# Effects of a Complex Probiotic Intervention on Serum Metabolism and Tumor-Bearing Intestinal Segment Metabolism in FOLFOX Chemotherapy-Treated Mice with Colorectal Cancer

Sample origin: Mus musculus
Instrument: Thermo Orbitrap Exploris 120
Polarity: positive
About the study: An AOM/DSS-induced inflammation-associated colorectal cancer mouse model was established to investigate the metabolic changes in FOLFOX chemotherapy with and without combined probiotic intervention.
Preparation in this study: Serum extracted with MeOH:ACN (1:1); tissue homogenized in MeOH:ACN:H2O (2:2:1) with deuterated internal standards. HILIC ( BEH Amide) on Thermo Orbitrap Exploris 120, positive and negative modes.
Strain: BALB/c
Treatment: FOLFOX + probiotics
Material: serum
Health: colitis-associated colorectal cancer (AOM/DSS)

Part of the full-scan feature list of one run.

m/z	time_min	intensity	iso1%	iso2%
245.095	0.79	3.2e5	-	-
614.484	0.79	2.9e5	-	-
181.097	0.79	2.7e5	-	-
776.615	0.79	2.6e5	-	-
517.331	0.79	2.2e5	-	-
487.298	0.79	2.1e5	-	-
544.340	0.79	2.1e5	-	-
470.131	0.79	1.9e5	-	-
782.059	0.79	1.5e5	-	-
186.221	0.80	1.0e6	-	-
748.526	0.80	3.9e5	-	-
337.273	0.80	1.5e5	-	-
374.290	0.80	1.5e5	-	-
270.112	0.80	1.4e5	-	-
120.081	0.80	1.4e5	-	-
690.562	0.80	1.1e5	-	-
570.457	0.81	3.4e5	-	-
820.639	0.81	3.3e5	34	-
411.322	0.81	3.0e5	36	-
206.066	0.81	2.1e5	-	-
99.092	0.81	2.0e5	-	-
279.093	0.81	1.9e5	-	-
758.223	0.81	1.7e5	75	-
221.092	0.81	1.4e5	-	-
139.050	0.81	1.4e5	-	-
109.059	0.81	1.4e5	-	-
844.636	0.81	1.4e5	-	-
127.087	0.81	1.3e5	-	-
121.032	0.81	1.2e5	-	-
177.066	0.82	4.2e5	-	-
569.342	0.82	2.3e5	-	-
191.081	0.82	2.3e5	-	-
130.061	0.82	2.1e5	-	-
282.120	0.82	1.8e5	-	-
388.342	0.82	1.7e5	-	-
781.522	0.82	1.7e5	-	-
447.310	0.82	1.5e5	-	-
70.065	0.82	1.1e5	-	-
156.138	0.82	1.0e5	-	-
524.371	0.83	1.2e6	-	-
173.067	0.83	8.0e5	-	-
87.055	0.83	2.5e5	-	-
791.567	0.83	2.4e5	-	-
342.300	0.83	2.2e5	-	-
84.044	0.83	2.0e5	-	-
284.078	0.83	1.6e5	-	-
85.076	0.83	1.4e5	-	-
317.211	0.83	1.3e5	-	-
478.197	0.83	1.1e5	-	-
644.494	0.83	1.1e5	-	-
158.012	0.84	3.0e5	-	-
112.059	0.84	2.7e5	-	-
199.180	0.84	2.0e5	-	-
372.274	0.84	1.7e5	-	-
335.221	0.84	1.5e5	-	-
416.300	0.84	1.3e5	-	-
770.482	0.84	1.3e5	-	-
433.283	0.84	1.2e5	-	-
883.514	0.84	1.2e5	-	-
452.394	0.84	1.2e5	-	-
865.529	0.84	1.1e5	-	-
148.060	0.84	1.1e5	-	-
88.076	0.85	1.6e6	-	-
678.470	0.85	3.2e5	-	-
519.404	0.85	2.6e5	-	-
909.534	0.85	1.5e5	-	-
89.071	0.85	1.5e5	-	-
227.994	0.85	1.4e5	-	-
209.023	0.85	1.3e5	-	-
467.301	0.85	1.1e5	-	-
319.226	0.85	1.0e5	-	-
172.152	0.85	9.2e4	-	-
289.183	0.86	2.9e5	-	-
237.148	0.86	1.6e5	-	-
751.569	0.86	1.6e5	-	-
327.201	0.86	1.4e5	-	-
180.088	0.86	1.2e5	-	-
102.128	0.88	2.1e6	-	-
658.510	0.88	2.0e5	-	-
571.461	0.88	1.5e5	-	-
152.071	0.88	1.0e5	-	-
113.107	0.88	7.9e4	-	-
188.201	0.89	6.0e5	-	-
144.982	0.89	5.9e5	-	-
192.050	0.89	2.6e5	-	-
818.630	0.89	2.2e5	39	-
810.500	0.89	1.6e5	-	-
201.062	0.89	1.6e5	-	-
148.072	0.89	1.1e5	-	-
495.308	0.89	1.1e5	-	-
492.280	0.89	8.7e4	-	-
86.096	0.90	1.9e6	-	-
253.093	0.90	3.0e5	-	-
146.980	0.90	2.6e5	-	-
118.086	0.90	2.0e5	-	-
229.033	0.90	1.9e5	-	-
789.554	0.90	1.7e5	-	-
409.306	0.90	1.7e5	-	-
679.473	0.90	1.3e5	-	-
154.097	0.91	3.3e5	-	-
97.076	0.91	3.3e5	-	-
191.077	0.91	3.2e5	-	-
213.059	0.91	3.0e5	-	-
130.065	0.91	2.7e5	-	-
202.216	0.91	2.6e5	-	-
493.292	0.91	2.3e5	-	-
340.284	0.91	2.2e5	-	-
135.044	0.91	2.0e5	-	-
175.050	0.91	1.8e5	-	-
702.565	0.91	1.6e5	-	-
836.551	0.91	1.2e5	-	-
726.560	0.91	1.1e5	-	-
676.454	0.91	9.8e4	-	-
872.557	0.92	1.0e6	54	26
274.093	0.92	2.3e5	-	-
219.076	0.92	1.6e5	-	-
533.286	0.92	1.3e5	-	-
91.618	0.92	1.1e5	-	-
467.276	0.92	9.9e4	-	-
844.525	0.93	1.9e6	55	25
848.557	0.93	1.4e6	55	24
856.583	0.93	7.7e5	58	-
826.560	0.93	7.3e5	34	-
137.046	0.93	5.6e5	-	-
822.537	0.93	5.3e5	48	-
457.023	0.93	4.7e5	-	-
800.540	0.93	3.5e5	-	-
300.253	0.93	3.4e5	-	-
456.115	0.93	3.1e5	-	-
511.303	0.93	3.0e5	37	-
314.269	0.93	2.6e5	-	-
472.997	0.93	1.7e5	-	-
382.115	0.93	1.4e5	-	-
113.046	0.93	1.3e5	-	-
794.617	0.93	1.1e5	-	-
907.527	0.93	9.7e4	-	-
179.118	0.93	9.6e4	-	-
254.067	0.93	8.6e4	-	-
902.576	0.94	7.0e5	54	29
341.073	0.94	7.0e5	-	-
83.060	0.94	6.8e5	-	-
829.555	0.94	6.8e5	-	-
122.081	0.94	6.0e5	-	-
821.529	0.94	5.7e5	-	-
509.288	0.94	4.8e5	28	-
145.076	0.94	4.6e5	-	-
90.055	0.94	3.9e5	-	-
491.277	0.94	3.4e5	-	-
169.061	0.94	3.0e5	-	-
725.558	0.94	2.4e5	-	-
441.049	0.94	2.2e5	-	-
258.984	0.94	1.6e5	-	-
274.958	0.94	1.6e5	-	-
870.543	0.94	1.3e5	-	-
473.266	0.94	1.3e5	-	-
485.287	0.94	1.2e5	-	-
379.028	0.94	1.1e5	-	-
130.159	0.95	1.0e6	-	-
786.675	0.95	2.6e5	-	-
222.058	0.95	2.3e5	-	-
220.108	0.95	2.0e5	-	-
325.104	0.95	1.5e5	-	-
106.040	0.95	1.4e5	-	-
547.243	0.95	1.3e5	-	-
477.309	0.95	9.7e4	-	-
179.064	0.95	9.5e4	-	-
93.837	0.95	7.4e4	-	-
312.253	0.96	3.6e5	-	-
132.102	0.96	2.7e5	-	-
120.065	0.96	2.6e5	-	-
98.071	0.96	1.9e5	-	-
847.535	0.96	1.7e5	-	-
790.534	0.96	1.6e5	-	-
98.975	0.96	1.6e5	-	-
316.284	0.96	1.5e5	-	-
531.269	0.96	1.4e5	-	-
522.356	0.96	1.4e5	-	-
317.113	0.96	1.3e5	-	-
307.094	0.96	1.1e5	-	-
455.119	0.96	1.1e5	-	-
727.573	0.96	1.0e5	-	-
70.029	0.96	9.9e4	-	-
884.561	0.96	9.1e4	-	-
759.222	0.96	8.9e4	-	-
385.306	0.97	3.0e5	-	-
438.105	0.97	2.5e5	-	-
920.586	0.97	1.5e5	-	-
106.032	0.97	9.5e4	-	-
123.055	0.97	9.2e4	-	-
283.104	0.99	7.7e5	-	-
268.083	0.99	4.4e5	-	-
138.055	0.99	4.1e5	-	-
321.060	0.99	4.0e5	-	-
305.085	0.99	2.3e5	-	-
194.139	0.99	1.2e5	-	-
188.082	0.99	1.2e5	-	-
825.617	0.99	8.8e4	-	-
283.094	1.00	2.0e6	13	-
151.061	1.00	1.2e6	-	-
543.037	1.00	4.2e5	31	58
186.076	1.00	4.0e5	-	-
199.999	1.00	3.5e5	-	-
310.222	1.00	1.8e5	-	-
174.066	1.00	1.2e5	-	-
218.211	1.00	1.2e5	-	-
141.041	1.00	1.1e5	-	-
651.442	1.00	1.1e5	-	-
615.487	1.00	9.8e4	-	-
181.028	1.01	4.6e5	-	-
431.265	1.01	1.6e5	-	-
453.343	1.01	1.5e5	-	-
923.506	1.01	1.1e5	-	-
918.569	1.01	9.0e4	-	-
199.001	1.02	4.7e5	-	-
496.339	1.02	2.0e5	-	-
228.196	1.02	1.6e5	-	-
282.191	1.02	1.1e5	-	-
176.074	1.02	1.0e5	-	-
85.076	1.02	9.1e4	-	-
140.002	1.03	7.0e5	-	-
650.439	1.03	2.5e5	-	-
104.107	1.03	9.9e4	-	-
929.504	1.03	8.5e4	-	-
165.051	1.04	2.6e5	-	-
286.237	1.04	1.6e5	-	-
538.483	1.04	1.1e5	-	-
152.071	1.04	8.6e4	-	-
95.060	1.04	8.5e4	-	-
235.108	1.05	7.2e5	-	-
218.081	1.05	4.5e5	-	-
184.064	1.05	2.4e5	-	-
160.060	1.05	1.6e5	-	-
176.070	1.05	1.5e5	-	-
157.975	1.05	1.2e5	-	-
88.051	1.05	9.7e4	-	-
391.284	1.05	7.5e4	-	-
139.050	1.06	2.4e6	7	-
375.130	1.06	2.1e5	-	-
158.972	1.06	1.8e5	-	-
252.003	1.06	1.8e5	-	-
277.068	1.06	1.6e5	-	-
139.915	1.06	1.2e5	-	-
178.071	1.07	2.4e5	-	-
200.997	1.07	2.2e5	-	-
293.029	1.07	1.3e5	-	-
133.079	1.07	1.0e5	-	-
272.258	1.07	8.8e4	-	-
512.467	1.09	7.9e5	38	-
100.076	1.09	3.2e5	-	-
127.098	1.09	1.6e5	-	-
142.035	1.09	1.1e5	-	-
290.054	1.09	9.5e4	-	-
293.042	1.09	9.1e4	-	-
84.286	1.10	1.6e6	-	-
174.185	1.10	1.3e6	12	-
249.028	1.10	5.5e5	-	-
74.098	1.10	1.8e5	-	-
233.050	1.10	1.6e5	-	-
267.039	1.10	1.0e5	-	-
280.162	1.10	7.9e4	-	-
89.843	1.10	7.6e4	-	-
441.368	1.11	3.2e5	-	-
375.036	1.11	2.8e5	-	-
136.062	1.11	2.4e5	-	-
186.066	1.11	1.3e5	-	-
339.133	1.11	1.0e5	-	-
142.123	1.11	8.8e4	-	-
510.452	1.12	4.8e5	-	-
98.096	1.12	1.4e5	-	-
90.410	1.12	1.2e5	-	-
837.676	1.12	1.2e5	-	-
179.081	1.12	1.1e5	-	-
231.088	1.12	1.0e5	-	-
87.624	1.12	1.0e5	-	-
204.086	1.12	1.0e5	-	-
162.076	1.12	9.1e4	-	-
324.059	1.13	3.5e6	12	-
554.324	1.13	9.3e5	36	-
510.355	1.13	5.2e5	31	-
829.618	1.13	4.8e5	46	-
845.591	1.13	4.1e5	49	-
843.577	1.13	3.4e5	47	-
827.606	1.13	3.2e5	67	-
257.067	1.13	2.8e5	-	-
416.301	1.13	2.3e5	-	-
530.324	1.13	2.2e5	-	-
815.547	1.13	2.1e5	51	-
307.107	1.13	2.0e5	-	-
409.199	1.13	1.9e5	-	-
442.173	1.13	1.8e5	-	-
847.605	1.13	1.8e5	-	-
439.353	1.13	1.6e5	-	-
300.144	1.13	1.5e5	-	-
331.205	1.13	1.4e5	-	-
176.082	1.13	1.2e5	-	-
317.211	1.13	1.1e5	-	-
364.142	1.13	1.0e5	-	-
833.653	1.14	2.1e6	56	-
308.085	1.14	1.4e6	13	-
299.089	1.14	7.0e5	-	-
150.076	1.14	4.3e5	-	-
359.192	1.14	3.1e5	-	-
596.343	1.14	3.0e5	-	-
162.066	1.14	3.0e5	-	-
414.141	1.14	2.4e5	-	-
86.399	1.14	2.3e5	-	-
284.222	1.14	2.1e5	-	-
335.221	1.14	2.0e5	-	-
571.199	1.14	2.0e5	-	-
165.066	1.14	1.9e5	-	-
855.635	1.14	1.9e5	63	-
753.592	1.14	1.5e5	-	-
333.069	1.14	1.4e5	-	-
89.625	1.14	1.4e5	-	-
801.684	1.14	1.4e5	-	-
288.163	1.14	1.3e5	-	-
363.216	1.15	2.2e6	21	-
112.050	1.15	2.0e6	-	-
267.059	1.15	5.4e5	-	-
283.033	1.15	2.4e5	-	-
832.637	1.15	1.9e5	-	-
337.142	1.15	1.9e5	-	-
251.048	1.15	1.7e5	-	-
511.455	1.15	1.7e5	-	-
155.058	1.15	1.5e5	-	-
508.340	1.15	1.1e5	-	-
86.511	1.15	9.3e4	-	-
257.113	1.16	1.4e6	-	-
79.230	1.16	7.7e5	-	-
79.008	1.16	6.5e5	-	-
218.139	1.16	3.3e5	-	-
96.922	1.16	2.5e5	-	-
262.103	1.16	2.5e5	-	-
132.065	1.16	1.6e5	-	-
333.206	1.16	1.1e5	-	-
245.077	1.17	2.6e6	9	-
79.452	1.17	8.4e5	-	-
737.990	1.17	6.6e5	-	-
741.098	1.17	6.3e5	-	-
739.101	1.17	5.6e5	-	-
743.096	1.17	5.2e5	-	-
718.021	1.17	4.3e5	-	-
716.025	1.17	3.7e5	-	-
737.104	1.17	2.9e5	-	-
745.092	1.17	2.8e5	-	-
362.973	1.17	2.6e5	-	-
728.005	1.17	1.8e5	-	-
156.984	1.17	1.4e5	-	-
747.091	1.17	1.3e5	-	-
733.996	1.19	1.5e6	-	-
731.999	1.19	1.2e6	-	-
735.993	1.19	1.2e6	-	-
730.002	1.19	7.0e5	-	-
91.966	1.19	2.0e5	-	-
290.002	1.19	1.9e5	-	-
133.049	1.19	1.3e5	-	-
313.078	1.19	1.2e5	-	-
78.786	1.20	6.7e5	-	-
495.062	1.20	5.5e5	-	-
739.987	1.20	2.9e5	-	-
708.074	1.20	2.9e5	-	-
85.028	1.20	1.4e5	-	-
207.072	1.20	1.4e5	-	-
884.538	1.20	1.1e5	-	-
444.056	1.21	3.3e6	-	-
287.044	1.21	3.2e6	-	-
283.050	1.21	3.2e6	-	-
499.056	1.21	2.0e6	6	70
115.050	1.21	2.0e6	-	-
393.050	1.21	1.6e6	-	-
658.066	1.21	1.0e6	-	-
660.063	1.21	8.5e5	-	-
503.050	1.21	7.0e5	-	-
447.051	1.21	5.4e5	-	-
420.550	1.21	3.2e5	-	-
417.555	1.21	2.9e5	-	-
366.081	1.21	2.6e5	-	-
1117.580	1.21	2.6e5	-	-
368.078	1.21	2.2e5	-	-
711.006	1.21	2.1e5	-	-
882.547	1.21	2.0e5	-	-
471.556	1.21	1.4e5	-	-
313.545	1.21	1.3e5	-	-
391.053	1.22	1.8e6	-	-
873.074	1.22	1.8e6	-	-
874.073	1.22	1.7e6	77	67
551.061	1.22	1.7e6	-	-
497.059	1.22	1.6e6	-	-
442.059	1.22	1.3e6	-	-
450.047	1.22	1.0e6	-	-
605.062	1.22	9.9e5	53	88
395.047	1.22	9.8e5	-	-
550.062	1.22	9.6e5	-	-
399.162	1.22	9.3e5	-	-
870.079	1.22	6.5e5	-	-
341.044	1.22	5.7e5	-	-
609.056	1.22	5.3e5	-	-
656.069	1.22	5.2e5	-	-
1114.585	1.22	4.8e5	-	-
978.083	1.22	3.9e5	-	-
